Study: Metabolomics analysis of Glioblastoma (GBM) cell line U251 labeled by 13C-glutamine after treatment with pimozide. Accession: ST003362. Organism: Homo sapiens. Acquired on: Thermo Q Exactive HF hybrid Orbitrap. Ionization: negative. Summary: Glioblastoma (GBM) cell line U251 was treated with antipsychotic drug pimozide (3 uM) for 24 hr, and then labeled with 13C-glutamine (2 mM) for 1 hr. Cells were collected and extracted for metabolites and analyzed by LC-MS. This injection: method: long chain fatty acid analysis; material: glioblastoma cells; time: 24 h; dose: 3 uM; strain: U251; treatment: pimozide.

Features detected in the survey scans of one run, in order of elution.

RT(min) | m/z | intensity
7.54 | 445.187 | 5.3e5
7.54 | 360.142 | 2.6e5
7.54 | 197.155 | 2.0e5
7.54 | 320.998 | 1.1e5
7.54 | 269.176 | 9.5e4
7.54 | 472.223 | 8.2e4
7.55 | 202.987 | 1.4e5
7.57 | 511.365 | 8.1e4
7.58 | 313.166 | 2.2e5
7.58 | 368.212 | 1.3e5
7.59 | 381.222 | 2.9e5
7.61 | 512.263 | 1.6e5
7.61 | 315.198 | 8.6e4
7.61 | 469.340 | 8.1e4
7.61 | 535.325 | 1.3e5
7.63 | 352.216 | 1.4e5
7.63 | 539.226 | 8.5e4
7.64 | 403.045 | 1.0e5
7.65 | 283.155 | 8.1e4
7.65 | 283.192 | 1.4e5
7.65 | 449.151 | 1.0e5
7.65 | 327.164 | 1.4e5
7.66 | 511.365 | 2.4e5
7.66 | 497.349 | 1.7e5
7.68 | 237.117 | 4.7e5
7.70 | 257.176 | 5.3e5
7.73 | 508.206 | 1.9e5
7.73 | 541.242 | 3.7e5
7.74 | 225.150 | 1.2e5
7.75 | 431.172 | 5.8e5
7.75 | 497.346 | 1.3e5
7.76 | 414.325 | 1.1e5
7.76 | 512.243 | 9.7e4
7.76 | 480.306 | 8.6e4
7.77 | 362.292 | 1.6e5
7.77 | 348.276 | 1.7e5
7.78 | 291.163 | 9.4e4
7.79 | 281.176 | 2.1e5
7.79 | 408.240 | 1.8e5
7.79 | 491.193 | 1.6e5
7.79 | 505.208 | 1.4e5
7.81 | 446.191 | 1.6e5
7.82 | 445.187 | 5.9e5
7.82 | 432.175 | 1.5e5
7.83 | 484.305 | 2.2e5
7.83 | 297.117 | 1.3e5
7.83 | 470.289 | 2.5e5
7.84 | 528.295 | 2.4e5
7.84 | 542.310 | 2.2e5
7.84 | 506.253 | 1.3e5
7.84 | 520.269 | 1.0e5
7.84 | 285.171 | 9.2e4
7.85 | 243.197 | 1.3e5
7.85 | 239.165 | 8.0e4
7.86 | 224.166 | 1.1e5
7.86 | 265.181 | 1.1e5
7.87 | 201.150 | 2.1e5
7.87 | 196.143 | 1.2e5
7.88 | 489.213 | 1.5e5
7.88 | 446.074 | 1.4e5
7.88 | 209.155 | 5.2e5
7.88 | 475.197 | 1.3e5
7.88 | 469.031 | 1.0e5
7.89 | 269.122 | 7.7e4
7.89 | 465.019 | 8.2e4
7.89 | 440.996 | 7.7e4
7.90 | 329.197 | 2.4e5
7.90 | 257.049 | 9.9e4
7.90 | 286.052 | 2.5e5
7.91 | 225.111 | 1.7e5
7.91 | 343.213 | 1.9e5
7.91 | 227.166 | 2.4e5
7.91 | 267.197 | 1.9e5
7.92 | 327.164 | 2.6e5
7.92 | 521.107 | 1.0e5
7.93 | 380.221 | 3.9e5
7.93 | 490.193 | 1.6e5
7.93 | 277.181 | 1.0e5
7.94 | 237.150 | 2.5e5
7.94 | 341.198 | 1.2e5
7.94 | 281.143 | 1.0e5
7.96 | 440.325 | 2.7e5
7.97 | 509.372 | 9.1e4
7.98 | 421.283 | 3.3e5
8.00 | 475.197 | 1.5e5
8.00 | 207.140 | 8.2e4
8.00 | 459.312 | 1.2e5
8.00 | 267.124 | 9.9e4
8.02 | 458.240 | 1.2e5
8.02 | 489.212 | 1.1e5
8.02 | 313.166 | 2.5e5
8.02 | 369.981 | 1.3e5
8.03 | 431.221 | 1.2e5
8.04 | 335.054 | 4.4e5
8.06 | 229.181 | 1.2e5
8.06 | 277.145 | 1.1e5
8.06 | 507.193 | 2.5e5
8.07 | 243.197 | 3.3e5
8.07 | 399.007 | 3.1e5
8.09 | 529.241 | 1.0e5
8.09 | 301.157 | 9.9e4
8.09 | 393.229 | 7.7e4
8.11 | 287.223 | 9.9e4
8.11 | 351.183 | 7.8e4
8.12 | 360.276 | 9.3e4
8.12 | 374.292 | 7.8e4
8.12 | 235.134 | 2.3e5
8.13 | 282.180 | 1.5e5
8.14 | 524.299 | 2.2e5
8.15 | 510.284 | 2.7e5
8.15 | 466.222 | 1.5e5
8.16 | 469.366 | 2.9e5
8.16 | 221.155 | 1.9e5
8.16 | 364.214 | 1.4e5
8.17 | 570.342 | 1.7e5
8.17 | 556.327 | 1.9e5
8.17 | 544.326 | 1.3e5
8.17 | 558.342 | 1.1e5
8.19 | 587.308 | 1.1e5
8.19 | 239.166 | 1.3e5
8.20 | 211.088 | 1.5e5
8.20 | 385.308 | 9.0e4
8.20 | 283.155 | 3.7e5
8.22 | 298.175 | 1.0e5
8.22 | 376.253 | 2.7e5
8.23 | 241.181 | 3.4e5
8.23 | 431.171 | 2.0e5
8.23 | 445.187 | 1.9e5
8.23 | 297.171 | 5.4e5
8.24 | 505.354 | 2.2e5
8.24 | 491.339 | 2.0e5
8.26 | 285.153 | 9.7e4
8.26 | 738.894 | 2.5e5
8.26 | 311.223 | 1.7e5
8.27 | 243.197 | 1.3e5
8.27 | 320.191 | 1.7e5
8.28 | 618.281 | 1.0e5
8.28 | 617.779 | 1.6e5
8.28 | 510.284 | 1.0e5
8.29 | 467.266 | 1.6e5
8.29 | 524.299 | 8.0e4
8.30 | 396.251 | 1.2e5
8.31 | 213.150 | 3.0e5
8.31 | 541.242 | 2.1e5
8.34 | 360.276 | 1.4e5
8.35 | 374.292 | 1.2e5
8.35 | 287.223 | 1.1e5
8.35 | 609.782 | 1.1e5
8.36 | 263.166 | 9.0e4
8.37 | 199.135 | 1.1e5
8.37 | 510.284 | 8.1e4
8.37 | 489.213 | 9.0e4
8.38 | 475.196 | 9.0e4
8.38 | 267.161 | 4.7e5
8.38 | 601.783 | 2.3e5
8.38 | 311.187 | 9.9e4
8.39 | 615.317 | 9.7e4
8.40 | 541.242 | 2.9e5
8.40 | 243.197 | 1.6e5
8.41 | 241.181 | 2.3e5
8.41 | 376.253 | 2.2e5
8.41 | 459.203 | 1.6e5
8.41 | 295.155 | 1.1e5
8.41 | 473.218 | 1.8e5
8.42 | 482.295 | 1.0e5
8.44 | 354.201 | 1.3e5
8.44 | 612.437 | 1.2e5
8.44 | 601.347 | 1.1e5
8.46 | 193.124 | 2.2e5
8.46 | 237.186 | 5.1e5
8.47 | 561.271 | 1.2e5
8.47 | 445.297 | 1.2e5
8.47 | 575.287 | 1.2e5
8.48 | 343.213 | 5.9e5
8.50 | 514.316 | 1.4e5
8.50 | 528.331 | 1.0e5
8.51 | 511.387 | 8.3e4
8.52 | 510.284 | 2.1e5
8.52 | 524.300 | 1.6e5
8.53 | 427.355 | 7.7e4
8.54 | 565.243 | 3.8e5
8.54 | 490.192 | 1.4e5
8.54 | 495.261 | 9.8e4
8.55 | 256.200 | 1.5e5
8.55 | 466.222 | 1.3e5
8.56 | 251.129 | 1.5e5
8.56 | 401.164 | 3.3e5
8.56 | 541.242 | 1.8e5
8.56 | 283.138 | 2.7e5
8.57 | 243.197 | 2.5e5
8.57 | 283.156 | 1.3e5
8.57 | 249.151 | 5.0e5
8.57 | 297.171 | 4.8e5
8.57 | 489.213 | 3.9e5
8.57 | 475.197 | 4.1e5
8.59 | 302.234 | 8.8e4
8.59 | 313.239 | 4.0e5
8.59 | 286.185 | 2.3e5
8.60 | 553.242 | 1.2e5
8.60 | 418.318 | 1.2e5
